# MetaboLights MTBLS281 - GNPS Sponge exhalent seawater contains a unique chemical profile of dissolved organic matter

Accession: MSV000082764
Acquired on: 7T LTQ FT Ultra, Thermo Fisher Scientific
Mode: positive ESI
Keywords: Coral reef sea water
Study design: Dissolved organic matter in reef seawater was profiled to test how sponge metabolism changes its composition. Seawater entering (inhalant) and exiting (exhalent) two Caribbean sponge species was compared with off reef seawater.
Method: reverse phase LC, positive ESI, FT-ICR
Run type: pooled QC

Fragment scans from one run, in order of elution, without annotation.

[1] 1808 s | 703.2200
| Product m/z | Relative (%) |
| ----- | ----- |
| 343.271 | 16 |
| 351.937 | 14 |
| 354.085 | 18 |
| 382.065 | 29 |
| 385.101 | 16 |
| 428.882 | 51 |
| 430.172 | 56 |
| 445.178 | 17 |
| 500.305 | 15 |
| 516.234 | 16 |
| 540.272 | 17 |
| 566.801 | 21 |
| 592.997 | 19 |
| 611.288 | 24 |
| 616.477 | 14 |
| 620.525 | 20 |
| 658.648 | 45 |
| 659.267 | 48 |
| 675.725 | 17 |
| 684.428 | 26 |
| 685.103 | 27 |
| 685.606 | 100 |

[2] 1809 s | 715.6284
| Product m/z | Relative (%) |
| ----- | ----- |
| 325.160 | 37 |
| 348.972 | 41 |
| 357.307 | 41 |
| 365.105 | 52 |
| 443.423 | 53 |
| 461.211 | 39 |
| 465.210 | 56 |
| 511.197 | 39 |
| 516.404 | 38 |
| 589.175 | 43 |
| 595.527 | 100 |
| 630.450 | 39 |
| 643.794 | 45 |
| 647.112 | 59 |
| 652.140 | 36 |
| 657.377 | 57 |
| 658.479 | 44 |
| 670.706 | 61 |
| 671.789 | 46 |
| 679.791 | 38 |
| 697.127 | 52 |
| 698.280 | 84 |

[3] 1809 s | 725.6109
| Product m/z | Relative (%) |
| ----- | ----- |
| 245.239 | 8 |
| 325.047 | 9 |
| 336.163 | 12 |
| 375.175 | 8 |
| 377.281 | 8 |
| 407.993 | 10 |
| 413.241 | 10 |
| 416.228 | 9 |
| 431.112 | 62 |
| 432.151 | 100 |
| 450.168 | 22 |
| 469.494 | 13 |
| 473.205 | 11 |
| 562.267 | 9 |
| 634.399 | 7 |
| 667.344 | 7 |
| 684.195 | 29 |
| 690.154 | 11 |
| 694.919 | 11 |
| 698.175 | 8 |
| 708.288 | 18 |
| 709.193 | 7 |

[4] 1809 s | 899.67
| Product m/z | Relative (%) |
| ----- | ----- |
| 437.400 | 43 |
| 440.226 | 27 |
| 461.252 | 26 |
| 482.065 | 39 |
| 491.860 | 43 |
| 504.172 | 20 |
| 510.374 | 17 |
| 521.349 | 67 |
| 526.264 | 58 |
| 535.510 | 22 |
| 543.192 | 53 |
| 596.305 | 41 |
| 614.203 | 28 |
| 618.173 | 31 |
| 682.269 | 25 |
| 762.821 | 18 |
| 831.354 | 80 |
| 837.515 | 33 |
| 839.696 | 26 |
| 840.583 | 40 |
| 881.389 | 100 |
| 890.500 | 49 |

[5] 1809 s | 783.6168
| Product m/z | Relative (%) |
| ----- | ----- |
| 287.182 | 20 |
| 375.208 | 31 |
| 377.100 | 23 |
| 395.228 | 21 |
| 407.112 | 21 |
| 424.329 | 58 |
| 444.970 | 24 |
| 457.908 | 20 |
| 463.409 | 23 |
| 595.400 | 33 |
| 623.495 | 26 |
| 631.692 | 24 |
| 653.398 | 17 |
| 665.824 | 25 |
| 694.433 | 30 |
| 695.427 | 19 |
| 736.877 | 21 |
| 737.483 | 25 |
| 739.424 | 40 |
| 753.252 | 22 |
| 764.891 | 48 |
| 765.548 | 100 |

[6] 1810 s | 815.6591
| Product m/z | Relative (%) |
| ----- | ----- |
| 381.156 | 9 |
| 389.133 | 13 |
| 417.449 | 22 |
| 469.391 | 10 |
| 479.148 | 10 |
| 485.079 | 12 |
| 505.602 | 11 |
| 549.182 | 9 |
| 585.283 | 8 |
| 641.337 | 11 |
| 657.714 | 10 |
| 671.631 | 10 |
| 725.606 | 32 |
| 743.449 | 11 |
| 757.440 | 100 |
| 758.331 | 9 |
| 769.244 | 10 |
| 772.920 | 20 |
| 775.215 | 17 |
| 797.168 | 11 |
| 798.147 | 21 |
| 799.533 | 27 |

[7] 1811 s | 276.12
| Product m/z | Relative (%) |
| ----- | ----- |
| 178.100 | 15 |
| 190.029 | 18 |
| 191.977 | 9 |
| 202.066 | 9 |
| 204.136 | 9 |
| 216.087 | 23 |
| 217.205 | 14 |
| 218.101 | 18 |
| 219.973 | 8 |
| 230.031 | 28 |
| 231.085 | 12 |
| 232.179 | 34 |
| 233.070 | 12 |
| 234.129 | 18 |
| 244.050 | 8 |
| 247.256 | 9 |
| 248.193 | 28 |
| 257.229 | 21 |
| 258.099 | 100 |
| 259.124 | 24 |
| 260.284 | 9 |
| 261.244 | 12 |

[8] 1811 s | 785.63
| Product m/z | Relative (%) |
| ----- | ----- |
| 397.225 | 12 |
| 462.236 | 14 |
| 472.244 | 21 |
| 496.335 | 17 |
| 506.796 | 13 |
| 519.122 | 22 |
| 529.414 | 15 |
| 623.667 | 12 |
| 648.743 | 9 |
| 658.598 | 13 |
| 683.225 | 100 |
| 687.588 | 12 |
| 703.476 | 10 |
| 715.625 | 16 |
| 725.837 | 22 |
| 741.258 | 29 |
| 743.434 | 37 |
| 755.638 | 10 |
| 757.000 | 9 |
| 767.170 | 48 |
| 767.875 | 25 |
| 768.387 | 10 |

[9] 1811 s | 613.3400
| Product m/z | Relative (%) |
| ----- | ----- |
| 290.017 | 20 |
| 299.181 | 29 |
| 331.263 | 28 |
| 335.029 | 16 |
| 340.260 | 15 |
| 413.060 | 15 |
| 434.925 | 16 |
| 440.056 | 18 |
| 488.767 | 20 |
| 496.107 | 14 |
| 499.402 | 18 |
| 516.194 | 16 |
| 520.322 | 14 |
| 533.943 | 13 |
| 545.547 | 22 |
| 555.256 | 27 |
| 559.265 | 15 |
| 569.301 | 30 |
| 570.265 | 53 |
| 585.566 | 26 |
| 594.448 | 18 |
| 595.367 | 100 |

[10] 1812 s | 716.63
| Product m/z | Relative (%) |
| ----- | ----- |
| 305.295 | 42 |
| 385.098 | 48 |
| 388.966 | 51 |
| 407.468 | 35 |
| 418.947 | 38 |
| 434.160 | 48 |
| 441.089 | 23 |
| 458.909 | 24 |
| 482.437 | 27 |
| 488.296 | 24 |
| 521.245 | 27 |
| 592.183 | 27 |
| 628.694 | 31 |
| 648.178 | 27 |
| 655.392 | 29 |
| 670.620 | 65 |
| 672.203 | 37 |
| 673.426 | 57 |
| 680.300 | 28 |
| 697.761 | 69 |
| 698.597 | 34 |
| 699.362 | 100 |

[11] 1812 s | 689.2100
| Product m/z | Relative (%) |
| ----- | ----- |
| 381.255 | 35 |
| 389.990 | 41 |
| 397.194 | 25 |
| 437.234 | 26 |
| 457.946 | 31 |
| 505.090 | 28 |
| 508.362 | 27 |
| 512.258 | 38 |
| 514.315 | 48 |
| 541.671 | 35 |
| 572.741 | 33 |
| 599.328 | 24 |
| 608.409 | 26 |
| 614.250 | 32 |
| 617.340 | 34 |
| 621.385 | 44 |
| 632.206 | 28 |
| 643.351 | 97 |
| 645.538 | 56 |
| 670.519 | 100 |
| 671.351 | 71 |
| 672.268 | 46 |

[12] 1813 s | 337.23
| Product m/z | Relative (%) |
| ----- | ----- |
| 216.077 | 10 |
| 249.260 | 7 |
| 259.936 | 10 |
| 268.214 | 9 |
| 269.144 | 9 |
| 275.054 | 11 |
| 277.055 | 25 |
| 278.023 | 16 |
| 279.056 | 14 |
| 280.256 | 8 |
| 292.105 | 14 |
| 293.080 | 21 |
| 294.083 | 11 |
| 295.102 | 11 |
| 296.064 | 16 |
| 301.154 | 12 |
| 309.067 | 24 |
| 319.065 | 100 |
| 320.085 | 51 |
| 322.210 | 8 |
| 328.699 | 9 |
| 337.225 | 21 |
